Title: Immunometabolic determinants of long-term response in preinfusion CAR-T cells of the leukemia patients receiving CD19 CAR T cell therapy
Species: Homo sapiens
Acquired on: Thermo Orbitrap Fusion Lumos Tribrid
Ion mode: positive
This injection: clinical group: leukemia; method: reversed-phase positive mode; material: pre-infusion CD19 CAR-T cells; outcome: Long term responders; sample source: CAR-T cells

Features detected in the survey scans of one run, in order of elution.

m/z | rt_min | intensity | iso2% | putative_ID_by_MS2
131.1178 | 2.87 | 2.2e6 | - |
373.0807 | 2.93 | 1.7e6 | - |
124.0523 | 2.96 | 2.6e6 | - |
123.0553 | 2.96 | 2.3e6 | - |
131.1178 | 3.01 | 2.0e6 | - |
225.0606 | 3.08 | 1.8e6 | - |
307.0834 | 3.09 | 2.2e6 | - |
124.0523 | 3.13 | 2.4e6 | - |
123.0553 | 3.13 | 2.3e6 | - |
132.1018 | 3.14 | 2.0e6 | - |
375.1759 | 3.22 | 4.0e6 | - |
188.0918 | 3.23 | 6.2e7 | 1 | C8H14NO4+
170.0811 | 3.23 | 9.7e6 | - | C8H12NO3+
210.0736 | 3.23 | 7.2e6 | - |
397.1581 | 3.23 | 3.6e6 | 3 | C16H26N2NaO8+
152.0707 | 3.23 | 2.0e6 | - | C8H10NO2+
124.0523 | 3.32 | 2.5e6 | - |
131.1178 | 3.33 | 2.2e6 | - |
118.0862 | 3.34 | 1.9e6 | - |
124.0523 | 3.38 | 2.8e6 | - |
123.0553 | 3.38 | 2.5e6 | - |
445.1201 | 3.38 | 2.3e6 | - |
131.1178 | 3.40 | 1.9e6 | - |
357.0672 | 3.41 | 4.1e6 | - |
132.1018 | 3.42 | 3.2e6 | - | C6H14NO2+
374.0988 | 3.54 | 3.0e6 | - |
124.0523 | 3.55 | 2.6e6 | - |
123.0553 | 3.56 | 2.2e6 | - |
224.0634 | 3.61 | 2.2e6 | - |
297.0826 | 3.62 | 8.8e6 | - |
118.0862 | 3.64 | 2.3e6 | - |
307.0834 | 3.64 | 2.1e6 | - |
131.1178 | 3.64 | 2.1e6 | - |
123.0553 | 3.67 | 2.3e6 | - |
131.1178 | 3.69 | 2.2e6 | - |
124.0523 | 3.71 | 2.5e6 | - |
131.1178 | 3.73 | 1.9e6 | - |
131.1178 | 3.76 | 1.9e6 | - |
371.1014 | 3.77 | 7.0e7 | 19 |
355.0700 | 3.77 | 2.3e7 | - |
225.0430 | 3.77 | 2.4e6 | - |
131.1178 | 3.82 | 2.0e6 | - |
124.0523 | 3.83 | 2.4e6 | - |
123.0553 | 3.84 | 2.3e6 | - |
123.0553 | 3.89 | 1.9e6 | - |
118.0862 | 3.90 | 2.1e6 | - |
131.1178 | 3.90 | 1.8e6 | - |
124.0523 | 3.93 | 2.4e6 | - |
123.0553 | 3.93 | 2.2e6 | - |
137.0457 | 3.97 | 2.1e7 | 2 |
291.0701 | 3.97 | 3.7e6 | - |
268.1041 | 3.97 | 3.6e6 | - |
269.0881 | 3.97 | 3.1e6 | - |
194.1176 | 3.97 | 2.3e6 | - |
588.1103 | 3.97 | 2.0e6 | 5 |
167.1630 | 3.98 | 3.7e7 | 1 |
380.1121 | 3.98 | 2.8e6 | - |
158.9613 | 3.98 | 2.5e6 | - |
218.1387 | 4.01 | 1.7e6 | - |
122.0964 | 4.07 | 7.9e7 | - | C8H12N+
123.0995 | 4.07 | 7.3e6 | - |
178.1227 | 4.07 | 2.6e6 | - | C11H16NO+
124.0522 | 4.09 | 3.0e6 | - |
123.0552 | 4.12 | 2.5e6 | - |
123.0552 | 4.19 | 3.3e6 | - |
119.0685 | 4.19 | 3.1e6 | 11 |
131.1178 | 4.19 | 2.9e6 | - | C6H15N2O+
159.1127 | 4.19 | 2.6e6 | - | C7H15N2O2+
118.0651 | 4.19 | 1.8e6 | - |
143.0815 | 4.19 | 1.7e6 | - | C6H11N2O2+
167.0896 | 4.20 | 2.3e8 | - |
121.0841 | 4.20 | 1.8e8 | - |
122.0873 | 4.20 | 1.4e7 | 9 |
124.0523 | 4.20 | 3.5e6 | - |
132.0524 | 4.20 | 3.1e6 | - |
120.0808 | 4.20 | 2.6e6 | - |
166.0866 | 4.21 | 4.5e6 | - | C9H12NO2+
183.0846 | 4.21 | 3.9e6 | 16 |
150.0631 | 4.21 | 2.6e6 | - |
131.1178 | 4.38 | 2.3e6 | - | C6H15N2O+
123.0553 | 4.40 | 2.0e6 | - |
159.1127 | 4.40 | 1.7e6 | - |
1241.6294 | 4.43 | 8.5e6 | - |
710.5078 | 4.43 | 4.9e6 | - |
621.0687 | 4.43 | 3.0e6 | - |
709.9353 | 4.44 | 1.8e7 | - |
710.0784 | 4.44 | 1.7e7 | - |
828.0898 | 4.44 | 1.3e7 | - |
710.2214 | 4.44 | 1.3e7 | - |
709.7924 | 4.44 | 1.3e7 | - |
827.9228 | 4.44 | 9.6e6 | - |
828.4238 | 4.44 | 8.6e6 | - |
621.3192 | 4.44 | 8.6e6 | - |
621.4445 | 4.44 | 7.8e6 | - |
710.3646 | 4.44 | 7.5e6 | - |
1241.3787 | 4.44 | 6.5e6 | - |
993.5053 | 4.44 | 6.4e6 | - |
993.7059 | 4.44 | 6.1e6 | - |
1242.1303 | 4.44 | 6.0e6 | - |
621.1941 | 4.44 | 5.9e6 | - |
621.5697 | 4.44 | 5.6e6 | - |
709.6492 | 4.44 | 4.9e6 | - |
827.7557 | 4.44 | 4.7e6 | - |
993.3050 | 4.44 | 4.6e6 | - |
993.9066 | 4.44 | 4.4e6 | - |
994.1066 | 4.44 | 3.2e6 | - |
1241.1279 | 4.44 | 2.3e6 | - |
993.1047 | 4.44 | 2.1e6 | - |
621.8201 | 4.44 | 1.9e6 | - |
617.9489 | 4.50 | 3.2e6 | - |
706.3698 | 4.50 | 3.0e6 | - |
823.5959 | 4.50 | 2.8e6 | - |
618.0741 | 4.50 | 2.6e6 | - |
343.1104 | 4.50 | 2.5e6 | - |
618.1994 | 4.50 | 2.2e6 | - |
617.8235 | 4.50 | 2.2e6 | - |
988.1127 | 4.50 | 2.0e6 | - |
823.9300 | 4.50 | 2.0e6 | - |
988.3134 | 4.50 | 2.0e6 | - |
1234.8883 | 4.50 | 1.8e6 | - |
706.2267 | 4.51 | 4.4e6 | - |
706.0835 | 4.51 | 4.2e6 | - |
705.9403 | 4.51 | 3.2e6 | - |
823.4289 | 4.51 | 2.7e6 | - |
706.5129 | 4.51 | 1.9e6 | - |
208.1161 | 4.58 | 2.4e7 | - |
123.0553 | 4.60 | 1.9e6 | - |
124.0869 | 4.64 | 1.7e6 | - |
188.0932 | 4.73 | 3.1e6 | - |
122.0964 | 4.73 | 1.8e6 | - |
124.0523 | 4.76 | 2.2e6 | - |
122.0965 | 4.76 | 1.7e6 | - |
130.1590 | 4.78 | 4.5e6 | - |
114.0913 | 4.82 | 5.4e6 | 1 | C6H12NO+
123.0553 | 4.85 | 1.7e6 | - |
122.0964 | 4.89 | 1.7e6 | - |
123.0553 | 4.91 | 1.7e6 | - |
432.2804 | 4.94 | 1.6e6 | 3 |
476.3066 | 5.03 | 1.6e6 | 5 |
159.1127 | 5.05 | 1.6e6 | - |
123.0553 | 5.10 | 1.8e6 | - |
140.0818 | 5.10 | 1.8e6 | - | C6H10N3O+
520.3329 | 5.11 | 2.4e6 | 6 | C22H50NO12+
122.0964 | 5.11 | 1.8e6 | - |
124.0869 | 5.14 | 3.6e6 | - |
140.0818 | 5.14 | 2.1e6 | - | C6H10N3O+
159.1127 | 5.14 | 1.7e6 | - |
124.0869 | 5.19 | 3.6e6 | - |
564.3591 | 5.20 | 1.6e6 | - | C24H50O13 [M+NH4]+
218.2114 | 5.21 | 3.7e6 | - | C12H28NO2+
240.1807 | 5.21 | 2.7e6 | - | C10H26NO5+
124.0869 | 5.23 | 2.7e6 | - |
779.6101 | 5.25 | 1.8e6 | - |
192.1020 | 5.36 | 1.7e6 | - | C11H14NO2+
122.0964 | 5.37 | 1.7e6 | - |
118.0862 | 5.55 | 1.7e6 | - |
122.0964 | 5.55 | 1.6e6 | - |
124.0869 | 5.58 | 4.7e6 | - |
140.0818 | 5.58 | 2.4e6 | - | C6H10N3O+
213.1134 | 5.60 | 2.1e6 | - | Chrysoidine G, C12H12N4 [M+H]+
140.0817 | 5.67 | 2.8e6 | - | C6H10N3O+
136.0617 | 5.74 | 4.5e6 | - | Adenine, C5H5N5 [M+H]+
131.1178 | 5.82 | 2.1e6 | - | C6H15N2O+
124.0869 | 5.85 | 7.7e6 | - |
140.0818 | 5.86 | 3.7e6 | - | C6H10N3O+
140.0817 | 5.99 | 4.1e6 | - | C6H10N3O+
159.1127 | 6.01 | 1.7e6 | - | C7H15N2O2+
124.0869 | 6.02 | 8.3e6 | - |
186.2217 | 6.05 | 1.4e7 | 1 | Tributylamine, C12H27N [M+H]+
403.4236 | 6.10 | 6.7e6 | - |
202.2154 | 6.12 | 9.7e7 | - |
142.1583 | 6.12 | 3.0e6 | - |
140.0817 | 6.29 | 1.9e6 | - | C6H10N3O+
124.0869 | 6.31 | 4.6e6 | - | C6H10N3+
124.0870 | 6.35 | 4.0e6 | - | C6H10N3+
136.0617 | 6.38 | 3.8e6 | - | Adenine, C5H5N5 [M+H]+
124.0869 | 6.39 | 3.6e6 | - | C6H10N3+
124.0869 | 6.45 | 3.2e6 | - | C6H10N3+
246.2429 | 6.61 | 2.1e6 | - | C14H32NO2+
269.1568 | 6.70 | 2.1e6 | - | C15H25O2S+
226.1803 | 6.87 | 3.6e6 | - |
244.1908 | 6.87 | 1.7e6 | - | C13H26NO3+
266.1727 | 6.87 | 1.6e6 | - |
415.2017 | 6.97 | 6.4e6 | 4 | C26H27N2O3+
139.0753 | 6.97 | 2.4e6 | - |
274.2741 | 7.20 | 5.9e6 | 1 | C16H36NO2+
358.2279 | 7.20 | 3.0e6 | 3 | C24H28N3+
230.2480 | 7.22 | 2.9e6 | - |
443.2330 | 7.28 | 1.7e8 | 5 | C28H31N2O3+
239.1827 | 7.38 | 2.2e6 | - |
372.2434 | 7.42 | 5.0e6 | 4 |
228.1959 | 7.42 | 3.3e6 | - | C13H26NO2+
250.1779 | 7.42 | 1.6e6 | - |
257.1931 | 7.44 | 5.4e6 | - |
527.2828 | 7.50 | 2.5e6 | 7 |
522.3275 | 7.50 | 1.7e6 | - |
343.2956 | 7.51 | 2.7e6 | - | Lauramidopropyl betaine, C19H39N2O3 [M]+
240.2323 | 7.51 | 1.7e6 | - | C15H30NO+
295.1702 | 7.52 | 2.4e6 | - |
225.1963 | 7.55 | 2.3e6 | - | Dicyclohexylurea, C13H24N2O [M+H]+
281.1932 | 7.55 | 2.3e6 | - |
158.1539 | 7.57 | 2.9e6 | - | C9H20NO+
387.1804 | 7.68 | 8.1e6 | 4 | C22H27O6+
404.2069 | 7.68 | 2.5e6 | 4 | C22H30NO6+
409.1624 | 7.68 | 1.8e6 | - |
255.1776 | 7.70 | 1.2e7 | 4 | C15H27OS+
269.1932 | 7.70 | 2.9e6 | - | C16H29OS+
470.2593 | 7.73 | 2.0e6 | 6 |
541.2986 | 7.79 | 1.9e6 | - |
376.2596 | 7.85 | 7.5e7 | 3 | C21H34N3O3+
393.2862 | 7.85 | 1.9e7 | 3 |
449.3488 | 7.85 | 7.1e6 | 4 |
415.2118 | 7.85 | 1.7e6 | - |
398.2415 | 7.85 | 1.6e6 | - |
418.2438 | 7.94 | 8.4e6 | 3 | C20H36NO8+
401.2171 | 7.94 | 3.5e6 | 4 |
423.1992 | 7.94 | 2.5e6 | - |
338.3419 | 8.06 | 3.5e6 | - | FA 22:1 amide, C22H43NO [M+H]+
415.2117 | 8.07 | 8.7e7 | 4 |
432.2382 | 8.07 | 2.3e7 | 4 |
437.1935 | 8.07 | 1.2e7 | 4 |
387.1933 | 8.07 | 1.1e7 | 3 |
119.0855 | 8.07 | 7.0e6 | - |
460.2695 | 8.07 | 5.6e6 | 4 | C26H38NO6+
473.2647 | 8.07 | 3.1e6 | 6 |
409.1755 | 8.07 | 3.1e6 | 3 |
281.1384 | 8.07 | 3.0e6 | - | C15H21O5+
488.3008 | 8.07 | 2.6e6 | 5 |
453.1676 | 8.07 | 2.1e6 | 6 |
135.0803 | 8.07 | 1.7e6 | - |
722.4324 | 8.08 | 1.7e6 | 12 |
122.0964 | 8.13 | 1.6e6 | - | C8H12N+
400.3423 | 8.27 | 2.3e6 | - | CAR 16:0, C23H45NO4 [M+H]+
415.2119 | 8.29 | 1.2e7 | 4 |
437.1937 | 8.29 | 4.2e6 | - |
432.2594 | 8.30 | 1.4e7 | 4 | C21H38NO8+
415.2326 | 8.30 | 1.2e7 | 4 |
437.2145 | 8.30 | 3.3e6 | - |
736.4483 | 8.33 | 2.7e6 | 10 |
437.1937 | 8.46 | 2.5e6 | 5 |
430.3893 | 8.46 | 1.9e6 | - | C25H52NO4+
122.0964 | 8.50 | 1.6e6 | - | C8H12N+
618.3487 | 8.53 | 2.0e6 | 10 |
502.2932 | 8.59 | 2.1e6 | 5 |
470.3689 | 8.63 | 1.9e6 | - |
327.0783 | 8.64 | 8.2e6 | 2 |
426.3429 | 8.64 | 1.9e6 | - |
118.0862 | 8.64 | 1.6e6 | - |
429.2485 | 8.67 | 4.8e6 | 3 | C22H37O8+
446.2751 | 8.67 | 3.3e6 | 4 |
603.4193 | 8.70 | 1.6e6 | - |
581.4061 | 8.72 | 1.8e6 | - |
559.3928 | 8.73 | 2.1e6 | - |
537.3799 | 8.74 | 3.0e6 | - |
124.0869 | 8.74 | 2.6e6 | - |
515.3667 | 8.76 | 2.9e6 | - |
493.3537 | 8.78 | 2.6e6 | - |
458.4207 | 8.78 | 2.4e6 | - | C27H56NO4+
471.3404 | 8.80 | 2.8e6 | - |
136.0617 | 8.80 | 1.9e6 | - |
124.0869 | 8.81 | 3.5e6 | - |
449.3274 | 8.81 | 2.4e6 | - |
241.1983 | 8.82 | 3.3e7 | 3 |
632.3644 | 8.82 | 3.7e6 | 8 |
116.0525 | 8.82 | 2.1e6 | - |
427.3142 | 8.83 | 1.8e6 | - |
836.5948 | 8.84 | 1.7e6 | - |
792.5680 | 8.85 | 2.6e6 | 13 |
748.5415 | 8.87 | 2.2e6 | 18 |
704.5167 | 8.89 | 1.7e6 | - |
136.0617 | 8.91 | 1.8e6 | - |
660.4897 | 8.91 | 1.5e6 | 8 | C32H70NO12+
616.4633 | 8.95 | 2.0e6 | 7 |
124.0869 | 8.96 | 3.6e6 | - |
572.4372 | 8.97 | 1.9e6 | 7 |
139.9878 | 8.97 | 1.7e6 | - |
124.0869 | 8.99 | 5.1e6 | - |
528.4109 | 8.99 | 2.5e6 | 6 |
484.3846 | 9.00 | 2.8e6 | - |
136.0617 | 9.00 | 2.0e6 | - |
122.0964 | 9.00 | 1.8e6 | - | C8H12N+
399.2507 | 9.02 | 2.2e7 | 3 | Tri(butoxyethyl)phosphate, C18H39O7P [M+H]+
440.3584 | 9.02 | 2.3e6 | - |
396.3321 | 9.04 | 2.0e6 | - |
355.2845 | 9.04 | 1.7e6 | - |
395.2770 | 9.04 | 1.6e6 | - |
136.0617 | 9.05 | 1.8e6 | - |
124.0869 | 9.11 | 7.5e6 | - |
646.3801 | 9.11 | 1.9e6 | 7 | C32H56NO12+
782.5691 | 9.14 | 9.9e6 | - | C42H82NNaO8P+
703.5752 | 9.14 | 3.9e6 | - |
746.6067 | 9.14 | 1.8e6 | - |
735.5732 | 9.15 | 3.9e6 | 5 |
787.6042 | 9.15 | 3.8e6 | - |
809.5881 | 9.15 | 2.0e6 | - |
136.0617 | 9.18 | 1.9e6 | - |
124.0869 | 9.19 | 7.7e6 | - |
732.5538 | 9.22 | 1.9e6 | - |
810.5978 | 9.22 | 1.6e6 | - |
124.0869 | 9.23 | 7.8e6 | - |
136.0616 | 9.28 | 1.9e6 | - |
355.2844 | 9.29 | 2.5e6 | 15 | C21H39O4+
395.2769 | 9.29 | 1.8e6 | - |
339.2715 | 9.30 | 1.6e6 | - | C21H39OS+
136.0616 | 9.31 | 1.7e6 | - | C5H6N5+
111.0916 | 9.34 | 2.7e6 | - | C6H11N2+
126.1025 | 9.34 | 1.9e6 | - |
192.1244 | 9.34 | 1.9e6 | - |
153.1135 | 9.34 | 1.7e6 | - |
542.4266 | 9.35 | 1.8e6 | - |
704.5785 | 9.35 | 1.6e6 | - |
760.5852 | 9.37 | 2.7e7 | 13 | PC 34:1, C42H82NO8P [M+H]+
734.5697 | 9.37 | 8.7e6 | - |
786.6008 | 9.37 | 7.6e6 | - | PC 36:2, C44H84NO8P [M+H]+
788.6153 | 9.37 | 6.1e6 | 12 | PC 36:1, C44H86NO8P [M+H]+
808.5844 | 9.37 | 4.1e6 | - |
815.6997 | 9.37 | 3.3e6 | 15 | SM 42:1;O2, C47H95N2O6P [M+H]+
806.5692 | 9.37 | 2.0e6 | - | PC 38:6, C46H80NO8P [M+H]+
759.5731 | 9.37 | 2.0e6 | - |
830.7487 | 9.37 | 1.9e6 | - |
498.4004 | 9.37 | 1.9e6 | - |
774.6008 | 9.37 | 1.9e6 | - |
813.6841 | 9.37 | 1.9e6 | - | SM 42:2;O2, C47H93N2O6P [M+H]+
454.3741 | 9.39 | 1.7e6 | - |
124.0869 | 9.41 | 9.3e6 | - |
758.5696 | 9.42 | 4.1e6 | - | C42H81NO8P+
784.5807 | 9.42 | 2.5e6 | - |
268.2456 | 9.42 | 1.1e7 | 3 |
122.0964 | 9.45 | 2.2e6 | - | C8H12N+
228.2323 | 9.50 | 9.4e6 | - | C14H30NO+
122.0964 | 9.50 | 2.4e6 | - | C8H12N+
520.3953 | 9.52 | 2.9e6 | - |
562.3951 | 9.59 | 2.1e6 | 9 | C29H56NO9+
122.0964 | 9.60 | 2.8e6 | - | C8H12N+
468.3896 | 9.60 | 1.6e6 | - |
424.3636 | 9.60 | 2.1e6 | - |
228.2323 | 9.64 | 8.7e6 | - | C14H30NO+
336.3262 | 9.64 | 2.1e6 | - |
124.0869 | 9.67 | 1.3e7 | - | C6H10N3+
126.1025 | 9.67 | 1.7e6 | - |
549.4164 | 9.71 | 6.9e6 | - |
371.1014 | 9.71 | 3.8e6 | 16 |
463.1309 | 9.71 | 2.6e6 | 23 |
223.0637 | 9.71 | 2.5e6 | - |
297.0826 | 9.71 | 2.3e6 | 14 |
355.0701 | 9.71 | 1.8e6 | 20 |
299.0619 | 9.71 | 1.7e6 | 15 |
445.1203 | 9.71 | 1.7e6 | 21 |
136.0617 | 9.72 | 2.8e6 | - | C5H6N5+
336.3262 | 9.74 | 7.1e6 | 3 |
122.0964 | 9.74 | 2.5e6 | - | C8H12N+
136.0617 | 9.75 | 2.3e6 | - | C5H6N5+
110.0712 | 9.80 | 2.7e6 | - | C5H8N3+
126.1025 | 9.80 | 2.5e6 | - |
111.0916 | 9.80 | 2.3e6 | - | C6H11N2+
112.0868 | 9.80 | 2.3e6 | - |
153.1135 | 9.80 | 1.7e6 | - |
654.3323 | 9.81 | 7.5e6 | 8 |
710.3949 | 9.81 | 2.1e6 | 11 |
136.0868 | 9.81 | 2.1e6 | - |
659.2876 | 9.81 | 1.8e6 | - |
637.3057 | 9.82 | 2.1e7 | 8 |
352.3211 | 9.83 | 2.4e7 | 3 | C22H38O2 [M+NH4]+
335.2946 | 9.83 | 4.1e6 | - | C22H39O2+
576.4109 | 9.83 | 3.4e6 | - | C30H58NO9+
374.3031 | 9.84 | 1.9e6 | - |
578.4370 | 9.92 | 8.3e6 | - |
112.0868 | 9.92 | 1.6e6 | - |
482.4052 | 9.92 | 1.9e6 | 7 | C25H56NO7+
438.3790 | 9.93 | 2.3e6 | 4 |
394.3527 | 9.94 | 1.6e6 | - | C21H48NO5+
427.3030 | 9.98 | 5.7e6 | 4 |
387.3106 | 9.98 | 2.4e6 | - | C22H43O5+
776.5154 | 9.99 | 1.7e6 | 13 |
202.2165 | 10.00 | 6.6e6 | - | C12H28NO+
124.0869 | 10.01 | 2.6e7 | - | C6H10N3+
352.3211 | 10.01 | 3.5e6 | 3 | C22H38O2 [M+NH4]+
140.0817 | 10.01 | 2.4e6 | - | C6H10N3O+
113.0708 | 10.01 | 2.1e6 | - | C5H9N2O+
112.0868 | 10.01 | 1.8e6 | - |
251.0468 | 10.07 | 3.3e6 | - |
590.4268 | 10.07 | 1.7e6 | - | C31H60NO9+
607.4582 | 10.10 | 7.8e6 | - |
113.0708 | 10.11 | 1.9e6 | - | C5H9N2O+
270.2792 | 10.15 | 3.5e6 | - |
122.0713 | 10.15 | 2.6e6 | - | C6H8N3+
112.0868 | 10.16 | 2.6e6 | - |
111.0916 | 10.16 | 2.4e6 | 6 | C6H11N2+
217.1196 | 10.16 | 2.0e6 | - | C10H13N6+
256.2635 | 10.20 | 2.0e6 | - |
790.5314 | 10.20 | 1.8e6 | 11 |
122.0713 | 10.22 | 1.6e6 | - | C6H8N3+
313.2739 | 10.24 | 1.8e6 | - | C19H37O3+
554.1761 | 10.24 | 1.7e6 | 36 |
112.0868 | 10.25 | 1.9e6 | - |
111.0916 | 10.25 | 1.7e6 | - | C6H11N2+
124.0869 | 10.29 | 2.9e7 | - | C6H10N3+
636.4789 | 10.29 | 7.7e6 | - |
163.0977 | 10.29 | 3.1e6 | - | C8H11N4+
122.0713 | 10.29 | 2.2e6 | - |
